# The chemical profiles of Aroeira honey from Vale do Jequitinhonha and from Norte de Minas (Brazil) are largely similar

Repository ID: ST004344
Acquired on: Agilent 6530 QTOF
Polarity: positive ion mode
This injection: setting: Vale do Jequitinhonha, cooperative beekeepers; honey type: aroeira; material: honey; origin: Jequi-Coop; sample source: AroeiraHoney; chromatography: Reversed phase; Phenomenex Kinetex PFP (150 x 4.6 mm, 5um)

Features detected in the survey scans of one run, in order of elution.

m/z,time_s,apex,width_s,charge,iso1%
281.103,455,2.3e3,4,-,-
241.945,455,2.1e3,15,-,-
333.103,455,1.8e3,3,-,-
144.982,455,1.1e3,4,-,-
502.191,456,2.3e3,9,1,33
217.107,456,1.4e3,10,-,-
203.080,456,1.4e3,5,-,-
204.059,456,1.2e3,4,-,-
391.196,456,1.9e3,4,-,-
164.071,457,1.4e3,3,-,-
353.300,457,1.1e3,13,-,-
241.106,457,1.1e3,7,-,-
202.086,458,1.3e3,5,-,-
391.204,458,1.1e3,10,-,-
134.097,458,1.8e3,5,-,-
298.096,459,1.6e3,4,-,-
303.169,459,2.4e3,4,1,28
333.106,459,2.1e3,4,-,-
323.201,459,1.1e3,6,-,-
323.072,459,1.1e3,4,-,-
291.134,460,5.0e3,4,-,-
448.209,460,1.9e3,3,-,-
292.124,460,1.4e3,5,-,-
441.802,460,1.2e3,27,-,-
398.180,460,2.6e3,4,1,25
132.079,460,1.1e3,5,-,-
121.028,461,2.6e3,10,-,-
353.133,461,2.1e3,9,-,-
103.053,461,1.1e3,5,-,-
334.127,461,2.9e3,6,-,-
281.136,461,1.8e3,6,-,-
312.144,462,4.8e3,11,-,-
402.113,462,2.7e3,9,1,24
381.140,462,4.0e3,14,1,36
161.064,462,1.7e3,10,-,-
276.118,462,1.1e3,14,-,-
389.179,463,2.7e3,5,-,-
148.076,463,1.3e3,5,-,-
136.111,463,2.0e3,4,-,-
238.143,464,5.3e3,5,-,-
150.091,464,2.1e3,11,-,-
427.161,464,1.6e3,4,-,-
396.102,464,1.3e3,5,-,-
275.105,464,2.5e3,5,-,-
310.125,464,2.2e3,6,-,-
341.198,464,2.1e3,6,-,-
365.108,464,1.3e3,11,-,-
461.155,464,1.2e3,3,-,-
103.055,464,1.1e3,7,-,-
310.095,464,1.1e3,6,-,-
323.130,465,2.1e3,9,-,-
162.091,465,2.1e3,9,-,-
208.096,465,2.1e3,8,-,-
132.044,465,1.1e3,5,-,-
180.075,465,1.3e3,6,-,-
239.147,465,1.2e3,4,-,-
350.123,466,1.5e3,10,-,-
341.259,466,1.1e3,7,-,-
499.193,466,1.4e3,9,-,-
308.170,466,1.2e3,10,-,-
283.106,466,1.2e3,4,-,-
124.040,466,1.1e3,4,-,-
529.153,467,5.4e3,5,1,33
146.061,467,2.2e3,6,-,-
309.096,467,3.7e3,7,-,-
320.185,467,1.8e3,5,-,-
152.981,468,1.4e3,16,-,-
240.942,469,2.5e3,89,-,-
108.080,469,1.2e3,5,-,-
234.114,469,1.3e3,3,-,-
248.110,469,1.2e3,5,-,-
280.159,469,1.1e3,5,-,-
338.141,470,2.1e3,3,-,-
323.134,470,1.4e3,4,-,-
419.316,470,1.3e3,9,-,-
295.134,470,1.2e3,4,-,-
247.108,470,3.9e3,6,-,-
275.111,470,2.3e3,7,-,-
403.149,470,1.7e3,5,-,-
253.107,471,2.3e3,4,-,-
244.942,471,2.0e3,11,-,-
257.092,471,1.3e3,4,-,-
151.110,471,1.2e3,6,-,-
175.086,471,2.0e3,6,-,-
128.951,472,2.6e3,86,-,-
162.091,472,1.3e3,7,-,-
443.055,472,1.2e3,3,-,-
310.096,472,1.1e3,3,-,-
303.170,472,5.1e3,4,-,-
127.072,472,1.2e3,5,-,-
107.074,473,1.7e3,6,-,-
109.029,473,1.7e3,10,-,-
320.131,473,1.6e3,9,-,-
441.061,473,1.3e3,3,-,-
216.979,473,1.4e3,17,-,-
217.102,473,1.1e3,5,-,-
236.149,474,1.3e3,6,-,-
275.109,474,2.5e3,5,-,-
137.964,474,1.3e3,12,-,-
279.156,475,1.4e3,11,-,-
363.118,475,1.2e3,7,-,-
279.122,475,2.5e3,3,-,-
146.059,475,2.0e3,7,-,-
289.090,476,1.6e3,5,-,-
231.118,476,2.8e3,5,-,-
217.107,476,1.2e3,5,-,-
343.133,476,1.2e3,3,-,-
479.165,477,2.5e3,3,1,27
301.188,477,1.7e3,3,-,-
289.118,477,4.6e3,5,-,-
387.160,477,2.7e3,4,-,-
391.206,477,2.2e3,7,-,-
229.096,477,2.1e3,5,-,-
245.092,477,1.1e3,6,-,-
371.168,478,5.1e3,3,1,20
149.059,478,3.2e3,6,1,20
218.077,478,2.9e3,4,-,-
107.073,478,2.9e3,6,-,-
389.132,478,1.9e3,5,1,28
285.991,478,1.7e3,4,-,-
122.035,478,1.3e3,4,-,-
107.048,478,5.3e3,4,-,-
234.044,478,4.5e3,5,-,-
120.056,478,4.3e3,4,-,-
359.120,478,2.8e3,5,-,-
365.104,478,2.6e3,6,1,19
501.158,478,2.5e3,4,-,-
429.135,478,2.5e3,3,-,-
119.048,478,2.4e3,4,-,-
117.057,478,2.1e3,5,-,-
147.044,478,1.7e3,5,-,-
152.076,478,1.7e3,5,-,-
429.173,478,1.2e3,6,-,-
521.177,478,1.1e3,5,-,-
123.099,478,1.1e3,6,-,-
360.106,479,4.5e3,4,1,32
280.049,479,1.7e3,3,-,-
331.126,479,1.6e3,5,-,-
138.090,479,1.6e3,3,-,-
451.120,479,1.2e3,4,-,-
144.081,479,2.7e3,6,-,-
314.159,479,1.8e3,14,-,-
499.189,479,1.5e3,14,-,-
485.126,479,1.5e3,3,-,-
126.966,479,1.3e3,8,-,-
303.135,479,1.2e3,7,-,-
215.082,479,1.1e3,4,-,-
449.192,480,1.9e3,4,-,-
279.159,480,1.4e3,10,-,-
185.109,480,1.3e3,3,-,-
305.150,480,2.7e3,6,-,-
231.120,480,2.3e3,16,-,-
244.097,480,1.3e3,14,-,-
194.119,480,1.2e3,5,-,-
306.151,480,1.1e3,5,-,-
310.128,481,3.4e3,7,-,-
122.966,481,1.3e3,6,-,-
296.148,481,2.3e3,10,-,-
253.097,481,1.2e3,7,-,-
122.063,481,1.2e3,4,-,-
338.144,482,2.2e3,19,-,-
165.053,482,1.6e3,13,-,-
289.092,482,1.3e3,3,-,-
363.117,482,1.1e3,7,-,-
228.102,482,2.7e3,4,-,-
165.054,482,2.0e3,7,-,-
121.084,482,1.1e3,7,-,-
309.097,483,4.4e3,6,-,-
170.996,483,1.8e3,14,-,-
351.149,483,1.4e3,4,-,-
302.194,483,1.4e3,6,-,-
310.096,483,1.1e3,7,-,-
281.102,483,1.1e3,3,-,-
153.091,483,2.3e3,4,-,-
368.103,483,1.7e3,8,1,39
301.190,483,1.3e3,4,-,-
258.075,484,2.9e3,4,-,-
263.125,484,2.9e3,3,-,-
223.132,484,2.3e3,4,-,-
265.023,484,1.7e3,25,-,-
153.089,484,1.5e3,4,-,-
192.101,485,5.1e3,4,-,-
295.125,485,2.9e3,4,-,-
208.097,485,1.8e3,5,-,-
152.983,485,1.5e3,2,-,-
323.107,485,1.2e3,4,-,-
166.086,485,1.1e3,3,-,-
132.080,486,4.6e3,4,-,-
178.085,486,2.2e3,6,-,-
240.942,486,2.1e3,12,-,-
277.116,486,1.6e3,4,-,-
238.108,486,1.4e3,7,-,-
126.967,486,1.2e3,26,-,-
227.125,487,2.4e3,5,-,-
253.095,487,1.2e3,9,-,-
104.049,487,1.8e3,5,-,-
310.129,487,1.6e3,13,-,-
134.941,487,1.4e3,7,-,-
242.092,488,3.9e3,5,-,-
107.049,488,1.7e3,7,-,-
